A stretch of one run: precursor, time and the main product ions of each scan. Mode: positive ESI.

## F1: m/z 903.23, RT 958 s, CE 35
strong (>30%): 389.16
medium (5-30%): 551.05
weak (<5%): 345.19 343.21

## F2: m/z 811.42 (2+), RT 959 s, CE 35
strong (>30%): 736.89 680.17
medium (5-30%): 1165.55 1164.58 793.61 788.46 737.94 722.75 680.92 666.55
weak (<5%): 1223.60 1222.62 1221.80 1166.68 1137.64 1067.61 1066.57 1065.58 995.51 994.45 802.21 794.46 764.59 728.12 723.48 713.91 665.80 308.29

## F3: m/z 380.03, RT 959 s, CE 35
strong (>30%): 311.92

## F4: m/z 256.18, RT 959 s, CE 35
strong (>30%): 239.17
medium (5-30%): 246.75 233.19 228.19 130.29
weak (<5%): 248.29 224.14 221.01 212.39 211.29 200.16 198.40 182.44 178.20 175.51 174.12 144.25 131.44 116.33 114.13 102.29 88.26

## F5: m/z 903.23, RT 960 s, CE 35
strong (>30%): 389.12
medium (5-30%): 551.07
weak (<5%): 342.95

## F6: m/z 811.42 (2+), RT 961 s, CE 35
strong (>30%): 737.45 736.76 680.59
medium (5-30%): 1222.55 1221.65 1166.53 1165.47 1164.43 1066.36 793.71 789.11 788.35 728.10 723.07 679.91 666.38
weak (<5%): 1223.47 1067.42 1065.36 995.38 802.31 728.85 722.37 657.62 538.30 456.14 439.28 308.18

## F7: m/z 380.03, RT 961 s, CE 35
strong (>30%): 311.95

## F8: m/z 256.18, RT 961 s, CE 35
strong (>30%): 239.22
medium (5-30%): 246.88 238.12 228.14 210.20 130.28 102.34
weak (<5%): 247.58 240.84 233.16 226.07 215.16 208.17 206.80 197.18 195.73 193.39 190.61 187.14 186.19 182.18 177.32 172.32 152.77 131.22 122.98 116.28 88.44

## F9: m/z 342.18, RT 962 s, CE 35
strong (>30%): 324.65 163.18
medium (5-30%): 323.36 274.06 162.47 117.23
weak (<5%): 333.30 328.23 322.38 317.98 290.10 288.61 261.00 252.20 180.21

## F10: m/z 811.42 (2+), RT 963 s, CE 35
strong (>30%): 737.48 736.78 680.17
medium (5-30%): 1222.52 1165.53 1164.51 1066.54 794.11 788.43 727.97 722.79 681.00 666.35
weak (<5%): 1223.49 1221.56 1166.49 1065.45 995.53 994.54 801.90 793.22 723.52 671.98 667.22 538.24 439.22 421.28 308.13

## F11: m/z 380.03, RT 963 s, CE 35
strong (>30%): 311.93

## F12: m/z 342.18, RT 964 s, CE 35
strong (>30%): 324.57 163.10
medium (5-30%): 323.44 274.08 162.23 117.19
weak (<5%): 332.81 321.41 309.98 298.15 297.18 281.28 180.19

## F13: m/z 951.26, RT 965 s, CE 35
strong (>30%): 891.96 693.50 554.23 550.89 449.48
medium (5-30%): 652.08

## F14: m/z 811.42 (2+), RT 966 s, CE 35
strong (>30%): 737.46 736.75 680.25
medium (5-30%): 1222.64 1165.51 1164.51 1066.40 793.60 788.99 788.35 728.12 722.85 680.97 666.14
weak (<5%): 1223.49 1221.45 1166.55 1067.38 1065.39 995.42 994.55 795.11 723.53 672.08 666.81 609.34 439.08 308.16

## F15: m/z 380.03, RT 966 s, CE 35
strong (>30%): 311.90

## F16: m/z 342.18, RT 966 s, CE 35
strong (>30%): 324.55 162.92
medium (5-30%): 323.47 274.03 117.22
weak (<5%): 332.60 326.34 295.88 260.82 180.28

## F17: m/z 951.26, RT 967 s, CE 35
strong (>30%): 918.88

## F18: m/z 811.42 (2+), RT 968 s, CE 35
strong (>30%): 736.98 680.23
medium (5-30%): 1222.57 1165.54 1164.54 1066.46 1065.55 793.86 793.25 788.39 736.32 722.71 680.97 666.90 666.23
weak (<5%): 1223.68 1221.65 1166.61 995.44 994.45 801.89 794.48 789.14 780.28 737.93 728.21 723.48 439.10

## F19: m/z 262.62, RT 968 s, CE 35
strong (>30%): 238.62
medium (5-30%): 253.96 239.24 229.83 216.17
weak (<5%): 231.28 224.81 217.26 130.17

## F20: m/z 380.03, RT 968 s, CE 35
strong (>30%): 311.93

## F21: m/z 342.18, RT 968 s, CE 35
strong (>30%): 324.60 162.99
medium (5-30%): 323.66 323.03 274.07 117.23
weak (<5%): 333.34 332.35 325.88 315.57 261.30 245.10

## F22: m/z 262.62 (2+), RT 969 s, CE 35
strong (>30%): 464.16 238.66
medium (5-30%): 253.77 229.79
weak (<5%): 465.15 421.19 419.27 405.27 401.29 395.26 244.13 240.19 231.11 221.19 217.21 216.22 207.29 178.53

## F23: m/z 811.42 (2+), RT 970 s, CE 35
strong (>30%): 736.90 680.26
medium (5-30%): 1222.53 1166.56 1165.49 1164.48 1066.45 793.59 788.46 737.87 722.94 680.97 666.24
weak (<5%): 1359.60 1223.58 1221.50 1137.53 1065.51 995.51 994.46 802.09 794.42 728.38 727.76 682.43 666.89 439.10 308.12

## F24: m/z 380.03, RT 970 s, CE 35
strong (>30%): 311.92

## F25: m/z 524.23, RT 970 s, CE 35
strong (>30%): 507.24 476.29 442.09 432.22 367.21 339.13
medium (5-30%): 506.28 490.21 479.23 467.17 465.29 462.20 459.09 449.24 431.20 421.31 415.12 404.11 387.21 286.24 238.21 221.19 196.15
weak (<5%): 489.07 464.33 384.07 356.22 336.09

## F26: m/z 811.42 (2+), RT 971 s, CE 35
strong (>30%): 737.06 680.52
medium (5-30%): 1222.55 1166.58 1165.45 1164.49 1066.49 1065.49 793.57 788.97 788.21 736.40 727.99 722.66 679.90 666.96 666.25
weak (<5%): 1223.58 1221.58 995.46 994.52 801.91 794.65 792.58 723.34 681.38 439.09 308.26

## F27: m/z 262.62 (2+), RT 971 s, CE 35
strong (>30%): 464.20 238.69
medium (5-30%): 395.26 229.80
weak (<5%): 465.24 421.24 419.28 405.22 401.07 254.20 253.56 248.72 245.17 244.01 239.97 231.13 221.04 217.31 216.22 130.16

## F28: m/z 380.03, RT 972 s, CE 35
strong (>30%): 311.94

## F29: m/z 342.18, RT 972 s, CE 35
strong (>30%): 324.71 163.08
medium (5-30%): 323.44 274.06 162.32 117.18
weak (<5%): 333.08 297.24 261.24 245.05 180.05 99.17

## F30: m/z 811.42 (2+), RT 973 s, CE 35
strong (>30%): 736.79 680.21
medium (5-30%): 1222.47 1166.54 1165.54 1164.56 1066.46 1065.46 793.79 793.17 788.48 737.48 728.06 722.78 680.92 666.22
weak (<5%): 1223.51 1221.56 1067.63 995.48 994.45 802.06 794.47 723.51 671.58 666.97 456.21 308.25

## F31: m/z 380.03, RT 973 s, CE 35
strong (>30%): 311.93

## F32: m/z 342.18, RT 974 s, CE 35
strong (>30%): 324.84 324.24 163.10 117.17
medium (5-30%): 333.27 323.58 322.98 273.99 245.22 162.41
weak (<5%): 332.24 327.60 321.58 315.33 310.13 301.11 297.41 288.77 281.04 275.15 268.09 264.19 260.83 253.27 252.10 180.24 179.62 127.43

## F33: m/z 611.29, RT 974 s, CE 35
strong (>30%): 579.32 450.13 449.17 399.27 398.19 397.17
medium (5-30%): 594.24 593.23 578.39 561.08 448.11 438.20 437.28 370.21 369.30 368.22 367.12 366.14 365.17 237.17 236.26 196.22 195.27
weak (<5%): 436.17 350.09 224.17 197.18 174.39

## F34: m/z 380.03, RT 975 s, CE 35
strong (>30%): 311.96

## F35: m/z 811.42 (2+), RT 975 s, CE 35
strong (>30%): 737.13 736.47 680.15
medium (5-30%): 1222.51 1166.53 1165.47 1164.45 1066.41 1065.43 793.51 789.03 788.23 727.99 723.40 722.73 680.94 666.15
weak (<5%): 1359.73 1223.69 1221.58 995.47 802.15 794.40 780.97 671.55 666.98 439.23 308.24

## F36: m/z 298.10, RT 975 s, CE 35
strong (>30%): 136.16
weak (<5%): 253.31 163.14 145.07 97.26

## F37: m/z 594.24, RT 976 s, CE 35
strong (>30%): 576.12 558.17 318.10 203.15
medium (5-30%): 471.08 392.06 374.14 300.17 259.13
weak (<5%): 540.39 530.22 527.16 520.88 488.99 444.29 346.01 283.00 249.18 231.13 213.12 185.18

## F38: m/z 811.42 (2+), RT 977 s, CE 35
strong (>30%): 736.91 680.32
medium (5-30%): 1222.52 1165.47 1164.41 1066.48 793.91 788.46 728.08 722.77 666.10
weak (<5%): 1223.57 1221.58 1166.52 1065.55 995.45 994.41 801.83 793.21 789.56 780.42 737.94 723.39 671.38 666.85 539.30 456.33 439.04

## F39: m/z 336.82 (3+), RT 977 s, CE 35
strong (>30%): 469.34 455.33 446.30 432.38 321.64
medium (5-30%): 460.18 437.12 410.68 396.80 315.80 309.99 303.99 297.90 288.67
weak (<5%): 483.23 460.79 451.53 437.78 423.23 420.07 418.11 414.32 327.77 312.15 306.36 301.43 294.65 118.37

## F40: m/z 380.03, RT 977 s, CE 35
strong (>30%): 311.95
weak (<5%): 310.00

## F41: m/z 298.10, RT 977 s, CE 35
strong (>30%): 136.15
medium (5-30%): 163.16
weak (<5%): 253.10 145.16 97.18

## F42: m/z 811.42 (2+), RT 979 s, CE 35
strong (>30%): 736.79 680.26
medium (5-30%): 1222.56 1166.68 1165.56 1164.65 1066.48 794.01 793.25 788.50 737.46 723.58 722.82 680.93 666.52
weak (<5%): 1359.47 1223.61 1221.65 1065.42 995.44 994.37 801.65 728.58 727.74 682.28 665.70 456.14 308.29

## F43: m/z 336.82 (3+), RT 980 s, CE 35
strong (>30%): 469.38 455.38 446.44 432.37 321.69
medium (5-30%): 460.34 437.39 423.59 410.67 327.53 315.32 310.01 304.06 297.89 288.64
weak (<5%): 483.37 454.64 451.32 436.39 419.38 411.27 396.66 315.94 312.31 306.40 301.63 294.79 118.28

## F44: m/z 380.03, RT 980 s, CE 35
strong (>30%): 311.91

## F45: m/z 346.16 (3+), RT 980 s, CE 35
strong (>30%): 469.33 460.34 330.98
medium (5-30%): 446.21 437.49 410.58 319.34 297.93
weak (<5%): 451.50 419.61 411.25 401.76 396.89 336.92 331.97 324.92 313.28 307.19 305.02

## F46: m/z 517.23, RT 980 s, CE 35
strong (>30%): 385.22 223.21
medium (5-30%): 499.13 475.12 449.10 420.94 384.60 355.37 240.99 165.11
weak (<5%): 500.35 487.25 485.90 478.26 455.87 453.10 436.58 401.87 348.21 340.99 338.40 337.13 321.27 283.21 269.84 205.20 185.24 183.21

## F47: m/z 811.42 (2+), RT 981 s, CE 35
strong (>30%): 736.76 680.56
medium (5-30%): 1222.54 1166.52 1165.48 1164.39 1066.36 793.58 788.50 737.45 728.08 723.07 679.93 666.19
weak (<5%): 1359.69 1223.61 1221.59 1137.71 1067.48 1065.39 995.44 994.36 801.86 780.54 722.33 667.00 538.33 308.25

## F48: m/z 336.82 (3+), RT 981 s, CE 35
strong (>30%): 469.31 455.39 446.30 432.31 321.61
medium (5-30%): 460.12 423.36 410.89 315.36 310.02 303.98 297.92 288.67
weak (<5%): 483.23 460.79 451.89 451.27 437.86 437.21 436.44 418.23 396.81 327.60 322.41 316.07 312.41 299.94 118.25

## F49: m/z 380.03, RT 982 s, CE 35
strong (>30%): 311.92

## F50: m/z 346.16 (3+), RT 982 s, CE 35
strong (>30%): 469.35 460.39 330.97
medium (5-30%): 446.34 437.44 410.93 324.90 313.28 307.30 297.94
weak (<5%): 483.33 451.39 436.35 432.35 396.81 337.01 332.11 319.19

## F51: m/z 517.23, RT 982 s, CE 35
strong (>30%): 385.14 223.25
medium (5-30%): 430.10 355.10 240.97 205.24
weak (<5%): 505.79 504.75 501.62 500.32 499.45 498.76 484.70 471.21 462.92 459.38 458.16 450.06 443.34 436.02 372.94 368.79 367.59 336.96 318.63 183.15 175.24 165.36

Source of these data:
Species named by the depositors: Spinacia oleracea
Instrument: LTQ-FT (Thermo Fisher Scientific)
Run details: organism: Spinacia oleracea; tissue: leaf; cultivar: Kurohaminstarland
Study: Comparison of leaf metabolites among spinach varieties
